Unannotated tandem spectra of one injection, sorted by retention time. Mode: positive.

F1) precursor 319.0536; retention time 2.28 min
159.117 : 30 / 213.985 : 60 / 219.980 : 134 / 219.993 : 85 / 231.995 : 1000 / 250.006 : 714 / 255.011 : 333 / 273.022 : 161 / 278.027 : 36 / 301.119 : 58

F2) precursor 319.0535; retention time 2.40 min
124.000 : 30 / 213.985 : 72 / 220.895 : 142 / 220.912 : 52 / 220.923 : 86 / 220.933 : 75 / 220.944 : 33 / 231.995 : 1000 / 237.001 : 54 / 250.006 : 735 / 255.011 : 360 / 273.022 : 200 / 278.028 : 75

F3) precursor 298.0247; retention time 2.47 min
62.917 : 51 / 102.070 : 52 / 110.989 : 54 / 140.124 : 51 / 169.991 : 140 / 177.996 : 103 / 188.924 : 65 / 189.053 : 56 / 196.007 : 288 / 212.119 : 122 / 213.008 : 146 / 220.891 : 58 / 220.904 : 374 / 220.919 : 114 / 220.930 : 136 / 220.940 : 138 / 220.949 : 80 / 227.959 : 74 / 244.999 : 63 / 245.970 : 83 / 246.228 : 59 / 251.964 : 149 / 256.969 : 240 / 256.998 : 307 / 274.979 : 1000 / 275.008 : 645 / 298.024 : 74

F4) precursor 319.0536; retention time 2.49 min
213.985 : 73 / 231.995 : 1000 / 237.001 : 39 / 250.006 : 812 / 255.011 : 424 / 268.803 : 34 / 273.021 : 230 / 275.101 : 39 / 278.028 : 77

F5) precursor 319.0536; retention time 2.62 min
141.909 : 33 / 213.985 : 69 / 218.170 : 249 / 218.183 : 106 / 231.995 : 1000 / 237.000 : 33 / 250.006 : 732 / 255.011 : 428 / 273.022 : 197 / 278.027 : 88 / 298.354 : 31

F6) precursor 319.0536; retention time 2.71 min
213.985 : 60 / 221.109 : 170 / 231.995 : 1000 / 237.002 : 32 / 250.006 : 828 / 255.011 : 485 / 273.022 : 203 / 278.027 : 83

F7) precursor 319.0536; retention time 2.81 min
131.905 : 34 / 192.091 : 90 / 213.985 : 34 / 216.122 : 239 / 216.135 : 247 / 231.995 : 1000 / 237.001 : 51 / 250.006 : 840 / 255.011 : 458 / 259.145 : 37 / 273.021 : 221 / 278.028 : 59 / 287.139 : 43

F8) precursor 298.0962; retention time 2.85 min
84.960 : 41 / 145.018 : 44 / 169.991 : 55 / 196.007 : 110 / 203.059 : 36 / 211.064 : 83 / 229.075 : 254 / 247.085 : 224 / 251.964 : 54 / 256.969 : 112 / 257.070 : 291 / 265.097 : 41 / 274.979 : 311 / 275.080 : 1000 / 293.091 : 119 / 298.096 : 160

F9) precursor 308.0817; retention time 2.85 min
75.078 : 55 / 90.948 : 62 / 113.964 : 56 / 124.009 : 53 / 137.060 : 1000 / 154.967 : 80 / 172.978 : 60 / 182.997 : 65 / 192.138 : 78 / 220.906 : 155 / 225.963 : 97 / 226.029 : 115 / 243.923 : 66 / 243.973 : 118 / 267.011 : 91 / 267.951 : 53 / 276.144 : 83 / 285.020 : 163 / 290.175 : 78 / 298.932 : 58

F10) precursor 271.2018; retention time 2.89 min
61.969 : 22 / 64.082 : 22 / 80.020 : 25 / 81.071 : 25 / 83.086 : 23 / 93.071 : 28 / 95.086 : 24 / 124.003 : 24 / 143.085 : 23 / 157.911 : 23 / 193.086 : 24 / 211.144 : 54 / 217.845 : 22 / 217.926 : 22 / 225.197 : 31 / 271.202 : 1000

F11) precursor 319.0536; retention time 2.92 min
213.984 : 74 / 217.749 : 151 / 231.995 : 1000 / 237.000 : 34 / 250.006 : 834 / 255.011 : 424 / 268.016 : 31 / 273.022 : 188 / 278.027 : 66

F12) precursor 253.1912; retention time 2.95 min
105.142 : 41 / 123.081 : 60 / 124.000 : 44 / 139.158 : 45 / 165.091 : 55 / 165.139 : 81 / 166.147 : 70 / 221.092 : 51 / 235.181 : 104 / 253.191 : 1000

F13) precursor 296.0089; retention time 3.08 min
55.935 : 273 / 90.948 : 79 / 111.961 : 60 / 154.966 : 68 / 167.995 : 298 / 176.001 : 175 / 194.011 : 403 / 196.977 : 168 / 200.972 : 132 / 210.993 : 261 / 214.988 : 93 / 226.894 : 77 / 226.951 : 373 / 228.967 : 81 / 229.003 : 225 / 231.995 : 312 / 242.982 : 213 / 247.014 : 120 / 249.969 : 188 / 250.006 : 336 / 252.019 : 60 / 254.971 : 123 / 254.985 : 599 / 255.011 : 115 / 272.983 : 642 / 272.994 : 1000 / 273.038 : 96 / 296.009 : 220

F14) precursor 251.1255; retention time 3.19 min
69.081 : 17 / 105.070 : 32 / 115.024 : 20 / 122.097 : 30 / 146.819 : 22 / 179.090 : 25 / 201.770 : 23 / 203.939 : 23 / 204.929 : 34 / 205.043 : 58 / 209.944 : 35 / 227.944 : 36 / 227.955 : 25 / 234.112 : 30 / 235.130 : 23 / 251.126 : 1000

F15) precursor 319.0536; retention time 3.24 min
116.071 : 32 / 213.985 : 54 / 231.995 : 1000 / 250.006 : 854 / 255.011 : 497 / 268.016 : 31 / 273.021 : 233 / 278.028 : 81

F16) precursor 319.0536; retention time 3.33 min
213.985 : 75 / 231.995 : 1000 / 237.001 : 37 / 250.006 : 792 / 255.011 : 494 / 273.022 : 208 / 278.027 : 109

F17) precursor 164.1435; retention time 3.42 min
82.014 : 23 / 100.025 : 232 / 107.073 : 9 / 118.035 : 98 / 123.040 : 47 / 141.051 : 22 / 164.143 : 1000

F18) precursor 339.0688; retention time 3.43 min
84.960 : 637 / 102.971 : 176 / 151.818 : 53 / 157.147 : 52 / 169.989 : 55 / 203.970 : 52 / 266.058 : 51 / 288.058 : 313 / 298.042 : 226 / 306.068 : 149 / 315.886 : 61 / 316.053 : 1000 / 316.074 : 81 / 334.064 : 250 / 339.069 : 216

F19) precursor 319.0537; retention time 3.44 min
213.985 : 77 / 231.995 : 1000 / 237.001 : 32 / 250.006 : 843 / 255.011 : 438 / 273.022 : 183 / 278.027 : 109

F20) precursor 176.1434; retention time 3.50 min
97.008 : 87 / 106.992 : 189 / 107.073 : 21 / 125.003 : 641 / 130.008 : 35 / 148.018 : 75 / 158.003 : 195 / 176.143 : 1000

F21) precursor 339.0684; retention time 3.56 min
64.914 : 55 / 84.960 : 811 / 88.942 : 54 / 102.971 : 68 / 120.981 : 74 / 136.175 : 64 / 157.034 : 50 / 189.159 : 57 / 195.083 : 56 / 251.278 : 59 / 288.058 : 234 / 298.043 : 132 / 301.707 : 123 / 316.053 : 1000 / 334.064 : 133 / 339.068 : 173

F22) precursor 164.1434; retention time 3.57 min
82.014 : 29 / 100.025 : 268 / 118.035 : 117 / 123.041 : 56 / 136.076 : 8 / 141.051 : 31 / 164.143 : 1000

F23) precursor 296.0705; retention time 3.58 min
72.064 : 33 / 99.900 : 34 / 122.017 : 31 / 124.013 : 34 / 136.062 : 75 / 167.996 : 241 / 176.000 : 101 / 194.011 : 353 / 217.104 : 486 / 231.957 : 32 / 231.995 : 216 / 249.968 : 202 / 250.006 : 266 / 254.973 : 305 / 255.011 : 116 / 260.150 : 86 / 260.200 : 52 / 264.086 : 37 / 272.984 : 1000 / 273.021 : 72 / 278.028 : 34 / 278.061 : 70 / 278.174 : 35 / 278.211 : 46

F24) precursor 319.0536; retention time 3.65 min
213.984 : 88 / 231.995 : 1000 / 237.001 : 41 / 250.006 : 873 / 255.011 : 508 / 273.021 : 189 / 278.027 : 147

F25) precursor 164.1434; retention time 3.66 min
82.014 : 32 / 100.025 : 250 / 118.035 : 104 / 123.041 : 55 / 136.076 : 8 / 141.051 : 24 / 164.144 : 1000

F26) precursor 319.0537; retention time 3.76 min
86.097 : 55 / 132.102 : 31 / 213.985 : 70 / 216.757 : 279 / 216.770 : 61 / 231.995 : 1000 / 250.006 : 829 / 255.011 : 554 / 273.022 : 208 / 278.027 : 94 / 296.037 : 37

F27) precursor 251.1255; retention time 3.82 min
59.050 : 33 / 60.928 : 27 / 71.075 : 31 / 89.030 : 28 / 103.917 : 29 / 117.054 : 32 / 135.081 : 33 / 164.107 : 65 / 177.091 : 35 / 187.112 : 42 / 189.139 : 36 / 191.107 : 38 / 204.929 : 48 / 216.810 : 573 / 227.944 : 58 / 227.955 : 73 / 233.117 : 58 / 233.165 : 86 / 251.126 : 1000

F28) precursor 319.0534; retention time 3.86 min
213.985 : 86 / 216.900 : 339 / 231.995 : 1000 / 250.006 : 802 / 255.011 : 507 / 273.022 : 233 / 278.027 : 109 / 301.191 : 68

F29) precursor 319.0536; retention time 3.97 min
196.133 : 33 / 197.137 : 57 / 213.985 : 77 / 215.945 : 249 / 215.959 : 46 / 231.995 : 1000 / 237.000 : 31 / 250.006 : 781 / 255.011 : 560 / 273.022 : 246 / 278.028 : 84 / 296.038 : 36

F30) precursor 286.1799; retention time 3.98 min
55.060 : 35 / 56.931 : 31 / 67.072 : 33 / 77.070 : 31 / 124.076 : 43 / 145.856 : 33 / 188.065 : 37 / 226.144 : 38 / 268.133 : 1000 / 286.180 : 925

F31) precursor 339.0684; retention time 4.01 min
84.960 : 604 / 102.971 : 142 / 123.993 : 57 / 124.015 : 47 / 157.004 : 44 / 220.054 : 58 / 220.893 : 73 / 220.910 : 257 / 220.926 : 124 / 220.937 : 188 / 220.947 : 100 / 220.958 : 56 / 288.057 : 304 / 298.043 : 149 / 306.068 : 86 / 316.053 : 1000 / 334.064 : 191 / 339.069 : 228

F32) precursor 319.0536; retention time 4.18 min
121.101 : 63 / 195.974 : 31 / 213.985 : 74 / 231.995 : 1000 / 237.001 : 32 / 245.138 : 140 / 250.006 : 796 / 255.011 : 510 / 273.021 : 218 / 278.027 : 130 / 301.164 : 92

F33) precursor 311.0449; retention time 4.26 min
53.894 : 55 / 55.935 : 212 / 58.080 : 59 / 72.938 : 75 / 90.948 : 198 / 97.011 : 61 / 108.958 : 118 / 109.065 : 97 / 125.006 : 410 / 158.974 : 100 / 165.993 : 97 / 175.977 : 110 / 196.990 : 117 / 212.013 : 91 / 215.000 : 77 / 216.777 : 1000 / 216.791 : 223 / 243.101 : 67 / 247.026 : 100 / 270.018 : 340 / 287.962 : 91 / 288.029 : 191 / 301.704 : 72 / 311.045 : 103

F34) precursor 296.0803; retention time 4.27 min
61.959 : 38 / 66.919 : 36 / 69.090 : 37 / 84.960 : 71 / 92.948 : 39 / 100.028 : 41 / 167.996 : 251 / 176.001 : 147 / 191.012 : 51 / 194.011 : 369 / 202.060 : 50 / 209.048 : 53 / 227.059 : 625 / 231.995 : 192 / 245.070 : 377 / 249.968 : 216 / 250.006 : 189 / 250.075 : 111 / 254.973 : 294 / 255.012 : 91 / 255.055 : 135 / 272.984 : 1000 / 273.021 : 77 / 273.065 : 182

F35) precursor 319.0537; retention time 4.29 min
213.984 : 99 / 225.091 : 40 / 231.995 : 1000 / 237.001 : 40 / 250.006 : 900 / 255.011 : 597 / 266.148 : 31 / 268.016 : 36 / 273.022 : 238 / 278.026 : 137 / 287.140 : 41 / 301.678 : 42

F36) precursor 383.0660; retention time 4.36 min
55.935 : 63 / 95.050 : 32 / 119.086 : 40 / 134.109 : 37 / 161.096 : 55 / 183.010 : 52 / 195.981 : 60 / 208.990 : 277 / 215.932 : 196 / 215.945 : 490 / 222.034 : 34 / 227.000 : 258 / 228.008 : 85 / 233.116 : 32 / 250.016 : 54 / 252.007 : 57 / 252.044 : 69 / 278.024 : 51 / 296.035 : 137 / 314.044 : 1000 / 332.055 : 924 / 337.061 : 62 / 342.040 : 229 / 355.071 : 350 / 355.792 : 32 / 360.049 : 44

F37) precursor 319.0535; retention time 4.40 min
213.985 : 72 / 217.913 : 37 / 217.926 : 258 / 231.995 : 1000 / 250.006 : 850 / 255.011 : 548 / 273.022 : 250 / 278.027 : 138 / 296.039 : 43 / 296.070 : 31 / 301.701 : 33

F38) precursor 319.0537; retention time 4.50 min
213.984 : 91 / 220.893 : 54 / 220.912 : 82 / 220.926 : 42 / 220.937 : 58 / 220.947 : 36 / 231.995 : 1000 / 237.001 : 41 / 247.108 : 132 / 250.006 : 712 / 255.011 : 544 / 273.022 : 204 / 278.027 : 134 / 296.038 : 44

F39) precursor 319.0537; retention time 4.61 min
213.985 : 58 / 218.985 : 117 / 218.998 : 88 / 231.995 : 1000 / 237.000 : 33 / 250.006 : 713 / 255.011 : 501 / 273.022 : 232 / 278.027 : 144 / 287.103 : 38 / 287.184 : 34

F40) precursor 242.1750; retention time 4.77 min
53.912 : 171 / 70.954 : 165 / 76.954 : 218 / 80.950 : 187 / 102.056 : 234 / 111.856 : 174 / 116.060 : 182 / 123.068 : 249 / 197.117 : 522 / 201.008 : 232 / 242.176 : 1000

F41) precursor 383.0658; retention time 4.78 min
55.935 : 92 / 90.948 : 49 / 133.101 : 33 / 156.970 : 35 / 161.096 : 82 / 193.032 : 38 / 208.990 : 116 / 209.998 : 80 / 220.908 : 163 / 220.924 : 65 / 220.935 : 76 / 220.945 : 80 / 220.954 : 37 / 227.000 : 137 / 250.029 : 73 / 252.008 : 59 / 252.045 : 38 / 264.151 : 33 / 270.055 : 48 / 296.035 : 125 / 302.044 : 48 / 314.045 : 334 / 332.055 : 253 / 337.061 : 42 / 342.040 : 1000 / 355.071 : 98 / 360.050 : 171 / 383.066 : 250

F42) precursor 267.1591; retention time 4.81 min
81.070 : 61 / 99.044 : 122 / 101.060 : 67 / 107.086 : 138 / 109.065 : 59 / 111.081 : 53 / 121.102 : 76 / 123.081 : 93 / 125.060 : 113 / 133.101 : 78 / 139.112 : 84 / 145.101 : 59 / 149.096 : 140 / 161.096 : 55 / 163.112 : 56 / 165.066 : 125 / 167.107 : 289 / 171.117 : 60 / 189.128 : 101 / 191.106 : 172 / 207.138 : 91 / 209.117 : 1000 / 213.128 : 60 / 220.906 : 204 / 231.138 : 138 / 238.917 : 61 / 249.148 : 294 / 267.158 : 683

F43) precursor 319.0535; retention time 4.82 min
213.985 : 79 / 231.995 : 1000 / 237.000 : 37 / 250.006 : 772 / 255.011 : 604 / 273.022 : 257 / 278.027 : 140 / 287.102 : 34 / 301.118 : 62

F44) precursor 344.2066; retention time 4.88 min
58.023 : 261 / 60.045 : 394 / 63.049 : 263 / 75.029 : 278 / 89.060 : 403 / 121.102 : 325 / 183.102 : 431 / 225.014 : 308 / 248.112 : 503 / 291.196 : 311 / 301.683 : 361 / 326.269 : 1000

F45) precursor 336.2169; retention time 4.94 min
51.013 : 16 / 51.909 : 18 / 75.919 : 18 / 82.940 : 18 / 145.056 : 17 / 167.009 : 21 / 180.101 : 30 / 220.900 : 31 / 220.915 : 93 / 220.931 : 40 / 220.942 : 61 / 220.952 : 45 / 260.200 : 51 / 304.190 : 162 / 318.206 : 202 / 328.808 : 19 / 336.215 : 1000

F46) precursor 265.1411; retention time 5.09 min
91.928 : 30 / 99.044 : 35 / 107.086 : 54 / 123.937 : 29 / 124.028 : 31 / 135.081 : 39 / 149.096 : 89 / 176.106 : 30 / 187.111 : 46 / 191.107 : 35 / 201.128 : 39 / 205.086 : 32 / 205.122 : 40 / 207.100 : 94 / 219.102 : 36 / 219.138 : 45 / 229.123 : 41 / 233.117 : 31 / 246.169 : 29 / 247.133 : 109 / 265.141 : 1000

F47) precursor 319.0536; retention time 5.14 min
213.985 : 94 / 215.947 : 193 / 215.960 : 256 / 231.995 : 1000 / 237.001 : 47 / 250.006 : 796 / 255.011 : 661 / 273.022 : 264 / 278.027 : 185

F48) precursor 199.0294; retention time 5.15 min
74.097 : 72 / 95.049 : 37 / 97.008 : 86 / 106.992 : 393 / 115.964 : 45 / 116.962 : 40 / 125.003 : 1000 / 130.008 : 93 / 134.973 : 60 / 139.075 : 36 / 141.001 : 115 / 148.019 : 190 / 158.003 : 808 / 176.013 : 594 / 199.029 : 71

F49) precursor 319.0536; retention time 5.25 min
101.060 : 41 / 109.102 : 52 / 129.055 : 32 / 192.091 : 49 / 201.096 : 35 / 213.986 : 63 / 218.158 : 104 / 218.172 : 180 / 229.075 : 51 / 231.995 : 1000 / 237.000 : 51 / 250.006 : 706 / 255.011 : 546 / 255.055 : 53 / 269.035 : 73 / 273.022 : 241 / 278.027 : 166 / 296.037 : 62 / 301.142 : 32

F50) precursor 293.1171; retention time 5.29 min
211.065 : 72 / 229.075 : 1000 / 247.085 : 757 / 252.091 : 315 / 270.101 : 124 / 293.116 : 41

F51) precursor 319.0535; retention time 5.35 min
207.076 : 97 / 208.061 : 122 / 213.985 : 78 / 218.163 : 47 / 218.176 : 204 / 231.995 : 1000 / 237.000 : 33 / 250.006 : 797 / 255.011 : 592 / 273.021 : 280 / 278.027 : 205 / 296.038 : 46

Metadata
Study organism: Synechococcus and Environmental
Instrument: Q-Exactive HF
Preparation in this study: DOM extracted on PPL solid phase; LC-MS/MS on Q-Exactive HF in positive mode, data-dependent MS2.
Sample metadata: method: Q-Exactive HF, positive mode, MS2
Project: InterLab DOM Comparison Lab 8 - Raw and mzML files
